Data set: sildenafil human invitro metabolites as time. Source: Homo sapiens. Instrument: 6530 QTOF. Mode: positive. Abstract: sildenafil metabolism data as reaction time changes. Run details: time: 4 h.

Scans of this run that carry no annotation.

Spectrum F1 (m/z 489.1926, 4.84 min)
       mz  Relative
===================
  106.060       290
  136.064       999
  137.067       118
  161.848       144
  175.085       241
  218.820       154
  254.850       315
  278.794       325
  323.218       271
  350.772       199
  352.815       120
  409.797       119
  446.927       199
  467.566       117

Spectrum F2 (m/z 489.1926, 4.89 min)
       mz  Relative
===================
  104.051       218
  135.040       643
  135.094        92
  136.066       999
  214.066        77
  278.143       143
  313.049       110
  322.860       133
  336.848       147
  400.790       155
  428.876       136
  452.258        59
  461.457        71
  485.320        65

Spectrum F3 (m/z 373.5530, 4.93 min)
       mz  Relative
===================
  108.044       495
  109.051        44
  119.034       141
  120.044        33
  136.062       999
  137.065        33
  138.058        40
  150.051        41
  150.981        30
  204.066        48

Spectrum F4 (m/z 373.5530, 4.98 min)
       mz  Relative
===================
  108.044       244
  109.051        41
  119.036       100
  125.071        53
  136.061       999
  137.064       117
  148.044        55
  204.067        68
  220.921        32

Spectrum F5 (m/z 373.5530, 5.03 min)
       mz  Relative
===================
  108.045       370
  109.051        33
  119.037        66
  125.074        34
  134.061        40
  136.061       999
  137.063       105
  158.058        39
  176.992        40
  204.066        59
  285.025        32
  312.045        42

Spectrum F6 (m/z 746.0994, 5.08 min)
       mz  Relative
===================
  108.044        55
  109.046        83
  136.063       492
  150.054       443
  176.993        92
  178.082        67
  204.065       200
  302.042       999
  320.052       539
  321.055        69
  330.051        55
  400.016       182
  508.014        58
  594.015        66

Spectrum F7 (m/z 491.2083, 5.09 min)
       mz  Relative
===================
  100.098       782
  108.042       213
  119.060       213
  232.082       288
  241.078       219
  249.881       257
  255.089       222
  283.115       525
  310.141       999
  328.140       181
  376.111       303
  390.108       308
  473.200       564
  475.203       382

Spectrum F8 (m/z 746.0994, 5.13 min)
       mz  Relative
===================
  108.045       171
  136.062       301
  137.064        83
  150.054       480
  276.061        78
  284.031        60
  302.044       999
  303.048        83
  320.057       273
  330.051        62
  400.020       113
  410.029        63
  477.954        48
  607.686        50

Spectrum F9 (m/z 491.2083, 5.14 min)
       mz  Relative
===================
  100.098       999
  253.072       139
  255.087       147
  281.103       441
  282.107       264
  283.120       373
  295.122       186
  297.098       335
  299.120       269
  310.141       736
  311.142       212
  338.169       133
  473.199       519
  474.202       227

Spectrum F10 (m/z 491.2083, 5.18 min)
       mz  Relative
===================
  100.100       999
  162.065       280
  255.088       158
  281.103       446
  283.119       297
  284.129       108
  297.102       219
  310.143       540
  311.148       165
  327.147       154
  375.110       157
  473.194       577
  474.199       342
  475.197       122

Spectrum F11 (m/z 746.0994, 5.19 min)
       mz  Relative
===================
  108.046        89
  136.062       263
  137.065        86
  150.056       287
  176.990        62
  178.086        70
  204.068       101
  222.081        74
  302.044       999
  303.045       161
  312.045        54
  320.055       245
  400.022        73
  410.036        53

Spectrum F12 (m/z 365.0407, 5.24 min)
       mz  Relative
===================
  108.041       759
  109.056       225
  113.020       257
  136.059       999
  137.097       220
  180.005       190
  202.900       367
  214.859       629
  220.917       411
  229.914       262
  232.866       551
  236.861       428
  258.847       204
  282.874       467

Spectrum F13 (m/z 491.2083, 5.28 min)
       mz  Relative
===================
  100.099       999
  162.064       166
  253.097       115
  281.104       424
  282.109       249
  283.118       355
  297.100       394
  298.099       111
  309.138       114
  310.143       874
  311.148       311
  375.112       195
  473.197       763
  474.203       212

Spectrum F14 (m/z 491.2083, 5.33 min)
       mz  Relative
===================
  100.100       999
  101.108       179
  162.065       126
  280.094       111
  281.103       586
  282.115       177
  283.119       288
  297.099       383
  299.113       151
  310.144       631
  311.147       342
  375.111       175
  473.196       653
  474.199       330

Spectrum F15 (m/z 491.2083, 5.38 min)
       mz  Relative
===================
  100.100       999
  101.106       160
  162.066       137
  255.088        98
  281.105       522
  282.111       239
  283.119       291
  295.120       101
  297.101       338
  310.144       632
  311.149       302
  375.112       173
  473.199       699
  474.202       223

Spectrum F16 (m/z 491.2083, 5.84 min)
       mz  Relative
===================
  100.065       189
  100.100       999
  125.070       199
  216.884       178
  239.042       237
  281.101       202
  282.106       185
  284.118       358
  295.121       301
  297.088       180
  310.146       821
  323.143       202
  376.112       339
  473.195       542

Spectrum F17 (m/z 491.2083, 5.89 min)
       mz  Relative
===================
  100.099       999
  172.056       180
  238.875       314
  254.074       169
  281.099       217
  297.096       170
  299.106       257
  309.138       204
  310.149       419
  311.147       158
  324.151       168
  340.854       144
  473.198       558
  484.540       188

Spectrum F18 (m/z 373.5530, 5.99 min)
       mz  Relative
===================
  108.045       320
  109.051        71
  119.035       128
  134.072        40
  136.062       999
  137.063       113
  148.049        34
  176.068        46
  204.064        30

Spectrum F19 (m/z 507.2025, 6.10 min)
       mz  Relative
===================
  136.060       399
  212.113       310
  235.091       278
  237.074       218
  276.884       233
  282.126       222
  283.072       283
  283.115       199
  310.141       999
  327.146       556
  328.154       582
  402.123       312
  418.143       204
  420.135       582

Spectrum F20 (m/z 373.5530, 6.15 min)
       mz  Relative
===================
  108.044       700
  109.047        60
  110.064        48
  130.071        52
  136.061       999
  137.061       121
  176.068        35
  198.882        53
  204.065        38
  214.069        45
  233.079        42
  253.810        47
  274.054        52
  302.046        39

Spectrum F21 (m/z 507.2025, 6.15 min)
       mz  Relative
===================
  100.095       477
  136.056       289
  163.082       272
  255.120       302
  281.108       411
  282.125       474
  310.138       412
  327.144       465
  328.152       573
  329.149       228
  341.159       261
  350.766       227
  402.121       270
  420.124       999

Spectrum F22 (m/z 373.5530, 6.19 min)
       mz  Relative
===================
  108.044       583
  123.051        32
  130.062        31
  136.062       999
  136.931        45
  137.064       109
  204.069        42
  216.895        67
  338.696       163

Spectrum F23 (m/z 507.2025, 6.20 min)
       mz  Relative
===================
  100.096       610
  136.058       286
  283.117       429
  310.128       514
  311.144       338
  312.065       350
  327.140       404
  328.159       345
  329.159       398
  344.853       284
  346.765       338
  391.100       374
  420.135       999
  421.139       370

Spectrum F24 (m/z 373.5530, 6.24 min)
       mz  Relative
===================
  108.044       622
  109.052       107
  119.035       104
  120.030        58
  121.063        36
  123.055        35
  124.037        39
  136.062       999
  137.062        63
  146.058        40
  204.060        56

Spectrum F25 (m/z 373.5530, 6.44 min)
       mz  Relative
===================
  108.045       463
  119.048        45
  121.063        61
  125.070        95
  125.098        38
  136.063       999
  136.126        37
  137.063       112
  148.043        77
  176.997        52
  204.071        35
  216.024        39
  256.030        93
  258.869        60

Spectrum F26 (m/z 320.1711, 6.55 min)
       mz  Relative
===================
  100.044       609
  101.059        79
  120.912        82
  122.943       197
  137.153        73
  140.961        79
  152.895       117
  160.909       144
  172.933       236
  182.919       337
  187.899       229
  200.920       209
  202.908       999
  220.916       848

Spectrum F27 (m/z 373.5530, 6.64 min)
       mz  Relative
===================
  108.043       486
  119.038        71
  120.043        73
  125.066        33
  130.064        32
  136.062       999
  136.940        31
  137.062       135
  160.075       125
  178.063        33
  178.881        71
  193.063        36
  204.064        65
  269.806        31

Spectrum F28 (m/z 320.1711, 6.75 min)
       mz  Relative
===================
  108.040       120
  125.051       185
  143.040        97
  154.087       109
  182.903       169
  186.909       269
  200.920       327
  200.989        68
  202.909       999
  220.920        60
  220.970        94
  222.918       153
  228.180        60
  254.837       218

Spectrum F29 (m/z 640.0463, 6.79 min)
       mz  Relative
===================
  132.071       212
  136.061       999
  137.064       167
  176.996        33
  315.167        55

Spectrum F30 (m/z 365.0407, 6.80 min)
       mz  Relative
===================
  100.924       498
  107.048       416
  108.046       657
  113.056       345
  119.031       478
  136.061       957
  137.070       296
  178.887       175
  188.058       269
  193.083       218
  214.859       674
  232.873       999
  259.815       229
  274.834       300

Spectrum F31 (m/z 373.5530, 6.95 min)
       mz  Relative
===================
  108.046       342
  109.047        76
  119.036       134
  134.060        47
  136.061       999
  137.061        57
  142.060        33
  148.036        47
  150.050        54
  158.058        32
  160.060        30
  176.994        61
  204.062        56

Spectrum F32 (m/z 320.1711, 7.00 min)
       mz  Relative
===================
  100.052       627
  108.042       527
  115.092       275
  125.057       402
  141.064       228
  160.903       307
  174.915       340
  184.896       636
  189.044       264
  202.904       999
  220.916       340
  242.075       241
  242.886       222
  260.903       216

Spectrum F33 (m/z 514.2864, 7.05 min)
       mz  Relative
===================
  100.044       749
  101.061       182
  108.043       999
  112.118       322
  115.043       274
  117.057       821
  144.963       127
  176.990       117
  225.135       527
  294.019       158
  322.845       215
  325.785       171
  343.194       109
  365.760       248

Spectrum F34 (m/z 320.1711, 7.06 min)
       mz  Relative
===================
  112.047       196
  122.944       751
  130.976       286
  140.949       766
  150.902       309
  162.831       361
  173.863       410
  183.917       197
  196.863       173
  198.927       274
  202.904       999
  213.841       196
  215.866       278
  220.920       189

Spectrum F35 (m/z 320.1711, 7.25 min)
       mz  Relative
===================
  108.988       108
  120.963       178
  140.918        75
  141.953       119
  142.946       171
  152.900       328
  159.898       244
  160.079        92
  182.905       134
  184.901        90
  198.898       109
  200.917       167
  202.906       999
  225.073        60

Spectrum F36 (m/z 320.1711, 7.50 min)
       mz  Relative
===================
  100.043       324
  100.949       521
  120.949       267
  136.064       215
  140.952       285
  150.828       360
  164.833       357
  171.066       189
  183.908       365
  184.081       315
  202.905       999
  220.911       268
  232.860       172
  258.867       265

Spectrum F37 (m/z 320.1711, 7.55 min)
       mz  Relative
===================
  103.953       185
  104.053       490
  104.938       403
  110.071       306
  125.058       169
  136.061       298
  136.936       719
  148.103       443
  170.940       367
  184.870       203
  202.911       999
  214.850       273
  220.918       839
  240.849       169

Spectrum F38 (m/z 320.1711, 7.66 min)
       mz  Relative
===================
  112.109       249
  136.933       302
  169.903       161
  175.069       278
  176.884        66
  183.914       390
  186.202        73
  194.913       175
  202.907       999
  223.044       203
  233.005       265
  256.821        88
  280.892        96
  302.830        57

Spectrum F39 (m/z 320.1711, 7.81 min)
       mz  Relative
===================
  100.051       230
  101.051       439
  102.944       274
  113.060       250
  120.951       168
  121.083       274
  125.059       157
  143.884       206
  160.989       221
  182.908       999
  184.903       931
  202.909       597
  231.995       389
  311.021       953

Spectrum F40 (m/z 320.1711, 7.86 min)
       mz  Relative
===================
  101.047       664
  119.028       178
  120.953       226
  125.061       413
  140.950       238
  144.935       158
  159.905       228
  162.130       185
  168.900       269
  180.100       199
  182.905       999
  198.983       294
  200.919       353
  202.925       544

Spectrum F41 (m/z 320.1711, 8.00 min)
       mz  Relative
===================
  109.968       159
  125.056       268
  126.060       308
  132.991       279
  152.893       156
  166.007       257
  174.902       669
  198.887       179
  202.906       300
  212.880       386
  215.867       235
  220.921       999
  245.880       413
  256.818       152

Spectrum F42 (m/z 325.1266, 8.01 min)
       mz  Relative
===================
  100.965       524
  101.013        77
  125.073        96
  131.047       214
  136.928       241
  162.917       138
  172.862        82
  187.863        83
  198.982       180
  202.912       999
  220.916       805
  222.746        94
  223.898       182
  227.867        77

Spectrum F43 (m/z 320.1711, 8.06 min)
       mz  Relative
===================
  108.038       312
  113.945       125
  120.954       136
  130.894       233
  138.975       147
  140.946       167
  140.995       116
  160.897       237
  182.906       999
  186.910       254
  202.901       512
  214.862       356
  220.907       466
  240.857       215

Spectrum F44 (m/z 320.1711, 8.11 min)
       mz  Relative
===================
  100.045       509
  126.063       107
  130.886       333
  130.936        58
  137.161        66
  140.896       198
  159.897       456
  182.899       172
  186.894       231
  202.866       217
  202.907       999
  204.926       306
  211.074       189
  236.884       120

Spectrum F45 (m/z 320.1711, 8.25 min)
       mz  Relative
===================
  102.938       521
  109.967       700
  112.988       167
  122.062       388
  131.050       161
  140.953       199
  146.936       425
  159.899       257
  168.017       384
  191.075       156
  202.912       999
  220.940       178
  233.884       181
  249.873       289

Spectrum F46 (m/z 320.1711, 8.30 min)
       mz  Relative
===================
  100.043       658
  125.059       206
  134.897       199
  140.950       205
  143.923        63
  152.904        72
  159.062       151
  183.036       120
  184.896        70
  200.918       254
  202.914       999
  214.848       116
  220.921       177
  242.098        89

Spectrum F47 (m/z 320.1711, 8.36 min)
       mz  Relative
===================
  100.049       346
  114.913       160
  114.935       137
  120.096       105
  120.956       154
  125.063       332
  125.098        88
  145.101       459
  152.905       106
  166.169       101
  184.898       121
  200.916       173
  202.908       999
  203.859       184

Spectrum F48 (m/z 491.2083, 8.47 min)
       mz  Relative
===================
  100.100       999
  101.101       168
  120.082       258
  225.070       154
  229.886       134
  281.102       310
  281.688        89
  282.144       113
  283.113       102
  296.852       183
  297.094       127
  351.085       200
  389.130        82
  408.800       110

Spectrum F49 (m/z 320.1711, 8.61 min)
       mz  Relative
===================
  100.046       526
  101.048       291
  118.915       436
  125.057       799
  128.940       255
  152.902       999
  152.935       169
  159.080       173
  198.922       163
  202.906       924
  230.155       141
  232.879       304
  258.841       489
  274.820       135

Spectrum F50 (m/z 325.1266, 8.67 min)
       mz  Relative
===================
  122.987       115
  136.938       146
  138.926       321
  147.080       139
  152.905       326
  192.067       362
  195.085       208
  200.028       282
  202.907       999
  204.933       170
  207.083       185
  215.839       105
  244.875       337
  291.831       106

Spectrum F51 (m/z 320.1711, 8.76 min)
       mz  Relative
===================
  100.046       409
  107.048       227
  113.061       266
  118.924       191
  121.953       227
  132.904       227
  136.923       225
  140.955       312
  182.966       335
  184.895       638
  202.773       209
  202.904       999
  243.881       205
  263.017       175

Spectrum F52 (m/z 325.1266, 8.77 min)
       mz  Relative
===================
  107.080       111
  118.918       163
  122.895        58
  126.089        53
  127.950       177
  135.039       139
  172.928        74
  192.066        49
  200.926       111
  202.906       999
  214.858       179
  221.877        53
  232.867       130
  241.061        62

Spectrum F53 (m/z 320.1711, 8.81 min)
       mz  Relative
===================
  100.050       999
  103.957       486
  118.923       173
  122.979       285
  142.890       113
  164.873       216
  174.889       177
  183.910       557
  184.905       529
  191.087       242
  202.911       793
  203.060        78
  215.864       100
  285.787        77

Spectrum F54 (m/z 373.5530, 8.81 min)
       mz  Relative
===================
  108.045       799
  109.044        60
  119.037       173
  120.041        87
  133.048        48
  136.060       999
  136.933       103
  148.082        44
  150.052        69
  175.082        44
  198.895        48
  222.076        59
  256.825        64
  320.062        60

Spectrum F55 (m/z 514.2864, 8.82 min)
       mz  Relative
===================
  100.049       999
  143.087       248
  152.057       132
  187.972        67
  224.793        83
  227.059       204
  267.102        65
  291.143       317
  298.756        58
  303.058        83
  303.103        61
  399.056       185
  449.692        56
  494.267        58

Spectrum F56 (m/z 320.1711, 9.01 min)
       mz  Relative
===================
  100.050       999
  100.978        37
  105.918       113
  118.940       102
  121.950       278
  122.939       201
  122.975        67
  144.021       250
  158.899       159
  185.069       144
  201.926        45
  202.912       148
  219.068       173
  220.916        91

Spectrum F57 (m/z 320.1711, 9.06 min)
       mz  Relative
===================
  100.053       104
  122.953       157
  125.056       282
  142.954       167
  183.905       256
  184.901       144
  198.882       169
  200.928       277
  202.909       999
  214.850       158
  220.918       211
  222.846       100
  233.036       230
  278.813       136

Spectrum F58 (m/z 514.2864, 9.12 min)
       mz  Relative
===================
  100.050       332
  101.056       174
  107.051       293
  117.056       999
  125.071       292
  139.099       156
  220.920       113
  220.947        92
  336.106       249
  354.852       126
  376.791       304
  378.878        93
  391.184       211
  430.455        83

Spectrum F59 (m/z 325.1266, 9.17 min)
       mz  Relative
===================
  113.040       123
  116.989       181
  132.054       142
  135.046       915
  160.075       192
  162.052       193
  164.982       200
  166.005       242
  178.013       383
  201.925       999
  202.901       765
  215.826       119
  221.884       128
  264.902       121

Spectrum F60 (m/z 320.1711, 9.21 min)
       mz  Relative
===================
  128.969       551
  134.894       401
  144.918       262
  147.074       162
  148.116       146
  152.899       388
  159.893       186
  162.838       291
  163.971       740
  182.914       166
  190.118       243
  202.903       999
  220.113       267
  220.914       689
